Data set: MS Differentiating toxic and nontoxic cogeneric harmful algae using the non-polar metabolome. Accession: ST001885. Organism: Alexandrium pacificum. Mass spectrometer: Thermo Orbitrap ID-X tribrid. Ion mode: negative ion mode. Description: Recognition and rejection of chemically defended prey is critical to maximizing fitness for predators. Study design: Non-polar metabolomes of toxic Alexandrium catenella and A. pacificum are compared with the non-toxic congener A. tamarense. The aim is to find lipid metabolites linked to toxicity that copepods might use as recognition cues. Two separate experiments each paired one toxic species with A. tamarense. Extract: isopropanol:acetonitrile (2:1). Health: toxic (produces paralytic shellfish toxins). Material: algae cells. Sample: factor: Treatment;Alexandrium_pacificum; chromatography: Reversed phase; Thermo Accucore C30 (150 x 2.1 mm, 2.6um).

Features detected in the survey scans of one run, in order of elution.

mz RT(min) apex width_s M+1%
395.353 2.74 1.9e5 7 -
887.541 2.74 1.9e5 6 -
641.463 2.74 1.9e5 4 -
624.529 2.74 1.8e5 18 -
619.530 2.74 1.7e5 8 -
159.979 2.74 1.7e5 7 -
686.504 2.74 1.7e5 6 -
707.474 2.74 1.6e5 4 -
663.557 2.74 1.5e5 8 -
511.474 2.74 1.5e5 3 -
633.510 2.74 1.5e5 4 -
738.459 2.75 8.5e5 6 46
587.431 2.75 4.2e5 4 -
637.385 2.75 3.7e5 4 -
989.549 2.75 3.5e5 3 43
785.452 2.75 2.8e5 3 -
588.435 2.75 2.8e5 3 -
665.463 2.75 2.4e5 6 -
835.467 2.75 2.3e5 5 -
695.391 2.75 2.3e5 3 -
1023.224 2.75 2.0e5 4 -
787.464 2.76 7.7e5 3 -
367.264 2.76 5.9e5 4 -
443.273 2.76 2.8e5 2 -
173.436 2.76 2.8e5 7 -
969.524 2.76 1.6e5 6 -
581.442 2.76 1.5e5 4 -
739.470 2.77 8.0e5 7 19
1744.014 2.77 5.5e5 3 73
783.506 2.77 5.5e5 6 -
653.463 2.77 4.0e5 5 48
873.504 2.77 4.0e5 3 49
1131.753 2.77 3.9e5 3 77
851.564 2.77 3.7e5 10 40
1644.056 2.77 2.9e5 4 -
565.520 2.77 2.5e5 12 -
547.377 2.77 2.0e5 4 -
723.448 2.77 1.9e5 12 -
1768.016 2.77 8.6e5 3 79
1004.558 2.77 7.9e5 4 28
710.485 2.77 5.7e5 4 50
815.598 2.77 5.6e5 2 -
765.459 2.77 5.6e5 3 48
857.506 2.77 2.6e5 5 69
757.490 2.77 2.0e5 4 -
698.411 2.77 1.9e5 7 -
1162.919 2.77 1.7e5 8 -
836.470 2.77 1.6e5 3 -
694.490 2.77 1.6e5 6 -
671.428 2.78 3.5e5 3 -
700.456 2.78 2.7e5 6 -
859.578 2.78 2.1e5 7 -
835.525 2.79 9.5e5 4 61
682.526 2.79 6.3e5 7 42
457.402 2.79 3.7e5 3 -
784.509 2.79 3.0e5 6 -
735.436 2.79 2.7e5 4 40
866.470 2.79 1.7e5 3 -
764.424 2.79 1.6e5 6 -
373.010 2.79 1.6e5 3 -
749.463 2.79 1.6e5 6 -
1013.548 2.79 1.5e5 3 75
1365.976 2.79 1.4e5 8 -
861.593 2.80 7.3e5 7 30
1069.537 2.80 2.2e5 5 58
824.462 2.80 1.8e5 3 -
780.473 2.81 8.3e5 3 42
480.370 2.81 5.8e5 4 37
656.466 2.81 5.1e5 3 39
561.415 2.81 4.2e5 3 32
649.468 2.81 3.3e5 5 60
891.657 2.81 2.7e5 3 66
581.478 2.81 2.1e5 7 -
620.489 2.81 2.1e5 4 -
772.558 2.81 1.5e5 3 -
637.432 2.82 9.0e5 4 38
833.509 2.82 6.6e5 3 58
715.418 2.82 6.3e5 4 37
541.412 2.82 5.8e5 4 -
847.521 2.82 4.1e5 4 46
795.542 2.82 4.0e5 4 56
690.467 2.82 3.8e5 4 -
639.484 2.82 3.1e5 4 -
667.422 2.82 2.8e5 4 -
299.099 2.82 2.5e5 6 -
702.478 2.82 2.1e5 5 58
805.525 2.82 2.0e5 4 -
451.416 2.82 1.9e5 2 -
853.543 2.82 1.6e5 3 -
665.500 2.82 1.5e5 3 -
967.665 2.83 5.2e5 4 56
862.548 2.83 4.4e5 4 54
734.483 2.83 3.3e5 3 -
621.437 2.83 2.1e5 10 -
673.468 2.83 2.0e5 4 -
744.454 2.83 1.9e5 6 -
482.430 2.83 1.6e5 3 -
825.471 2.84 4.9e5 13 62
881.575 2.84 4.8e5 9 -
733.490 2.84 2.9e5 17 56
634.469 2.85 4.2e5 6 44
669.514 2.85 3.1e5 4 -
817.467 2.85 2.5e5 3 -
650.464 2.85 2.4e5 4 -
877.457 2.85 1.9e5 4 -
727.500 2.85 1.8e5 4 -
756.527 2.85 1.7e5 2 -
608.497 2.85 1.6e5 4 -
759.527 2.85 1.4e5 8 -
1071.552 2.86 1.0e6 7 -
788.486 2.86 7.5e5 3 -
931.689 2.86 5.7e5 5 62
693.494 2.86 1.9e5 13 -
993.536 2.87 9.7e5 6 71
957.558 2.87 7.5e5 2 -
830.470 2.87 6.6e5 4 61
1916.124 2.87 5.7e5 3 101
727.454 2.87 5.6e5 3 30
767.474 2.87 5.0e5 4 51
173.435 2.87 4.3e5 4 -
1726.040 2.87 3.5e5 3 108
590.445 2.87 2.3e5 3 -
767.462 2.87 2.2e5 3 -
913.506 2.87 2.2e5 4 -
868.486 2.87 2.0e5 5 -
827.469 2.87 1.6e5 11 -
820.123 2.87 1.5e5 4 -
911.586 2.88 7.5e5 4 31
861.483 2.88 5.0e5 4 63
1117.542 2.88 3.7e5 4 84
459.327 2.88 2.4e5 6 -
869.490 2.88 2.3e5 3 -
959.565 2.88 2.0e5 3 -
534.462 2.88 1.7e5 3 -
925.463 2.88 1.6e5 4 -
724.501 2.88 6.5e5 4 59
563.431 2.88 6.4e5 4 43
533.459 2.88 2.3e5 8 -
727.479 2.88 2.0e5 4 -
718.467 2.88 1.5e5 7 -
505.333 2.88 1.4e5 4 -
580.339 2.89 6.9e5 3 29
957.559 2.89 5.8e5 3 -
1072.555 2.89 5.8e5 7 47
703.456 2.89 4.1e5 6 52
680.511 2.89 4.1e5 5 -
761.488 2.89 3.8e5 4 44
677.440 2.89 3.0e5 5 -
784.510 2.89 2.8e5 3 -
750.477 2.89 2.7e5 3 -
1037.240 2.89 2.6e5 4 -
522.462 2.89 1.5e5 13 -
957.541 2.89 1.5e5 3 -
653.500 2.89 1.5e5 10 -
844.512 2.89 1.5e5 2 -
860.590 2.90 5.7e5 4 -
589.447 2.90 5.5e5 3 25
796.468 2.90 2.6e5 4 -
838.478 2.90 2.2e5 3 -
797.470 2.90 2.1e5 3 -
732.477 2.90 2.0e5 5 -
883.554 2.90 2.0e5 3 -
638.544 2.90 1.8e5 7 -
803.197 2.90 1.8e5 2 -
883.589 2.90 1.7e5 4 -
594.482 2.90 1.5e5 12 -
539.469 2.91 9.1e5 7 37
1027.564 2.91 6.9e5 4 53
637.385 2.91 4.2e5 2 -
662.464 2.91 2.7e5 3 41
853.457 2.91 2.0e5 7 -
745.468 2.91 2.0e5 3 -
735.505 2.91 1.9e5 6 -
950.600 2.92 5.3e5 3 62
625.385 2.92 4.7e5 4 48
611.525 2.92 2.6e5 7 -
680.474 2.92 2.4e5 3 -
927.533 2.92 2.0e5 3 47
871.509 2.92 1.7e5 3 -
711.506 2.92 1.5e5 9 -
787.467 2.93 4.0e5 4 44
664.451 2.93 3.5e5 6 -
669.437 2.93 3.4e5 4 -
1939.133 2.93 2.0e5 3 -
778.457 2.94 7.5e5 4 39
867.559 2.94 6.8e5 6 60
683.293 2.94 6.6e5 4 38
732.467 2.94 3.4e5 4 67
655.413 2.94 2.7e5 4 45
463.416 2.94 2.1e5 4 -
789.537 2.94 1.8e5 4 -
682.526 2.95 3.4e5 4 -
1047.551 2.95 3.2e5 3 56
654.450 2.95 3.2e5 3 46
403.346 2.95 2.2e5 2 -
865.543 2.95 1.8e5 6 -
895.590 2.95 1.6e5 6 -
712.500 2.95 1.6e5 5 -
693.437 2.95 1.5e5 3 -
462.359 2.96 8.9e5 3 39
823.569 2.96 8.6e5 4 54
877.588 2.96 8.6e5 4 31
579.499 2.96 7.0e5 9 50
623.453 2.96 4.9e5 4 43
560.398 2.96 3.7e5 3 -
903.472 2.96 3.4e5 3 59
689.500 2.96 3.4e5 4 58
1002.689 2.96 3.2e5 4 72
527.353 2.96 2.4e5 3 -
701.440 2.96 2.4e5 12 -
547.475 2.96 2.1e5 4 41
781.752 2.96 2.1e5 4 -
671.452 2.96 1.7e5 4 -
794.488 2.96 1.6e5 7 -
749.491 2.96 1.5e5 3 -
494.430 2.96 1.5e5 4 -
525.490 2.96 1.5e5 11 -
695.583 2.96 1.5e5 18 -
565.447 2.97 9.5e5 3 40
853.579 2.97 9.4e5 4 53
425.364 2.97 9.0e5 9 28
806.564 2.97 5.1e5 3 45
705.429 2.97 4.7e5 4 66
883.482 2.97 4.6e5 3 -
467.448 2.97 4.2e5 4 -
769.465 2.97 3.9e5 3 -
913.601 2.97 2.8e5 4 47
577.483 2.97 2.8e5 7 49
749.452 2.97 2.6e5 4 -
857.484 2.97 1.7e5 4 -
765.496 2.97 1.6e5 4 -
894.551 2.97 1.6e5 8 -
668.511 2.98 9.1e5 5 44
827.496 2.98 5.7e5 4 51
678.495 2.98 2.4e5 7 -
409.369 2.98 2.0e5 6 -
667.396 2.98 1.9e5 2 -
658.482 2.98 1.9e5 5 -
1255.670 2.98 1.9e5 3 64
665.417 2.98 1.8e5 3 -
713.463 2.98 1.8e5 5 -
809.488 2.98 1.6e5 6 -
843.437 2.98 1.5e5 8 -
782.488 2.98 1.5e5 3 -
953.473 2.99 5.9e5 3 81
814.548 2.99 2.8e5 4 60
1609.993 2.99 2.7e5 3 114
686.477 2.99 2.5e5 5 54
810.486 2.99 2.0e5 4 -
537.490 3.00 1.0e6 6 43
618.458 3.00 5.2e5 4 41
691.479 3.00 4.1e5 7 45
591.463 3.00 2.7e5 4 45
793.488 3.00 1.5e5 3 -
829.467 3.00 9.2e5 4 45
465.396 3.00 7.6e5 4 31
1631.981 3.00 5.0e5 3 91
721.526 3.00 2.7e5 7 -
741.495 3.01 6.0e5 6 72
1732.011 3.01 5.9e5 3 104
828.518 3.01 3.4e5 3 -
1824.075 3.01 3.1e5 3 97
651.484 3.01 2.9e5 7 49
346.177 3.01 2.8e5 3 -
170.833 3.01 2.6e5 3 -
589.447 3.01 2.4e5 4 47
739.456 3.01 2.3e5 4 62
168.836 3.01 1.9e5 2 -
825.549 3.01 1.8e5 3 52
172.830 3.01 1.7e5 2 -
905.470 3.01 1.5e5 3 -
851.495 3.02 7.6e5 4 45
197.808 3.02 4.8e5 2 -
940.514 3.02 3.7e5 4 47
861.593 3.02 3.2e5 6 -
195.811 3.02 3.2e5 2 -
968.669 3.02 2.6e5 6 -
1005.502 3.02 2.1e5 4 -
941.516 3.02 1.6e5 5 -
199.805 3.03 2.1e5 3 -
835.501 3.03 1.5e5 4 -
383.353 3.04 4.6e5 6 -
771.484 3.04 3.7e5 4 57
1465.970 3.04 2.5e5 29 -
1051.255 3.04 1.6e5 4 -
1097.567 3.04 1.5e5 5 -
897.570 3.05 5.6e5 8 53
967.665 3.05 4.9e5 6 -
846.574 3.05 3.7e5 4 53
619.530 3.05 2.6e5 12 49
821.493 3.05 2.3e5 6 81
539.506 3.05 2.2e5 8 -
575.468 3.05 1.9e5 3 -
716.484 3.05 1.5e5 6 -
929.548 3.05 1.5e5 3 -
931.689 3.06 5.7e5 4 65
683.474 3.06 5.0e5 4 47
837.585 3.06 2.9e5 4 54
750.514 3.06 2.8e5 2 -
395.317 3.06 1.8e5 3 -
355.019 3.06 1.6e5 6 -
883.483 3.07 3.5e5 2 -
832.512 3.07 2.8e5 3 56
725.500 3.07 2.2e5 4 -
1093.617 3.08 8.2e5 4 62
781.478 3.08 6.7e5 4 45
505.333 3.08 6.0e5 4 35
797.451 3.08 3.2e5 4 67
693.567 3.08 3.1e5 9 -
705.471 3.08 3.0e5 4 34
802.548 3.08 2.5e5 3 -
803.441 3.08 2.1e5 4 -
832.476 3.08 1.9e5 4 -
904.475 3.08 1.8e5 3 -
1072.520 3.08 1.8e5 4 63
684.533 3.08 1.6e5 7 -
704.495 3.09 6.5e5 4 38
499.320 3.09 4.6e5 4 31
715.456 3.09 2.7e5 3 -
612.430 3.09 2.6e5 3 45
805.466 3.09 2.3e5 3 -
792.473 3.09 2.0e5 3 -
779.467 3.09 1.9e5 9 53
625.541 3.09 1.9e5 12 46
929.472 3.09 1.8e5 2 -
779.604 3.09 1.7e5 19 -
705.453 3.09 1.6e5 9 -
681.567 3.09 1.6e5 11 -
791.511 3.10 5.4e5 9 74
816.481 3.10 5.1e5 3 49
283.265 3.10 4.2e5 4 -
384.189 3.10 4.2e5 3 -
672.497 3.10 4.2e5 3 47
231.932 3.10 2.9e5 8 -
611.377 3.10 2.8e5 6 -
159.975 3.10 2.6e5 4 -
723.578 3.10 1.8e5 14 -
367.241 3.10 1.8e5 2 -
502.355 3.10 1.8e5 4 -
381.195 3.10 1.8e5 2 -
619.436 3.10 1.6e5 3 -
858.501 3.11 9.4e5 3 47
855.595 3.11 5.9e5 4 40
678.495 3.11 4.2e5 8 44
702.472 3.11 3.6e5 4 34
1543.056 3.11 3.3e5 3 104
481.463 3.11 3.2e5 8 36
662.464 3.11 1.8e5 3 -
259.002 3.11 1.7e5 9 -
636.521 3.11 1.5e5 4 -
790.548 3.11 9.4e5 3 42
760.455 3.11 3.5e5 3 -
744.460 3.11 3.4e5 3 -
796.504 3.11 2.9e5 6 53
749.569 3.11 2.5e5 4 -
953.494 3.11 2.0e5 3 -
788.486 3.12 9.9e5 3 -
703.456 3.12 6.4e5 7 36
1673.099 3.12 3.6e5 2 89
1253.773 3.12 3.2e5 4 77
669.452 3.12 3.0e5 8 64
896.517 3.12 2.7e5 3 -
716.486 3.12 1.7e5 3 -
648.484 3.12 1.5e5 6 -
840.568 3.13 4.7e5 7 -
763.389 3.13 3.1e5 5 73
641.463 3.13 2.1e5 7 -
739.454 3.13 2.0e5 3 -
574.414 3.14 1.0e6 3 36
939.530 3.14 9.2e5 4 54
866.579 3.14 9.0e5 4 54
813.483 3.14 8.1e5 4 58
699.484 3.14 1.4e5 6 -
663.448 3.15 8.6e5 7 41
1559.981 3.15 7.8e5 3 105
729.472 3.15 4.2e5 5 61
1031.595 3.15 2.4e5 5 80
775.516 3.15 2.2e5 7 54
293.176 3.15 1.9e5 11 -
605.397 3.15 1.4e5 7 -
397.369 3.16 5.4e5 5 24
651.557 3.16 5.3e5 9 -
696.542 3.16 4.8e5 4 31
728.459 3.16 4.5e5 4 -
549.490 3.16 4.2e5 8 45
717.494 3.16 2.7e5 6 53
607.567 3.16 2.5e5 6 56
1253.825 3.16 2.5e5 2 102
1050.521 3.16 2.2e5 3 -
796.462 3.16 1.7e5 2 -
911.585 3.16 1.6e5 4 -
579.382 3.16 1.5e5 3 -
641.478 3.17 1.0e6 3 48
1527.942 3.17 7.0e5 3 84
495.370 3.17 4.5e5 4 48
692.421 3.17 4.1e5 3 -
1055.595 3.17 3.5e5 4 63
485.433 3.17 2.7e5 3 -
677.572 3.17 2.5e5 6 -
691.588 3.17 2.2e5 10 -
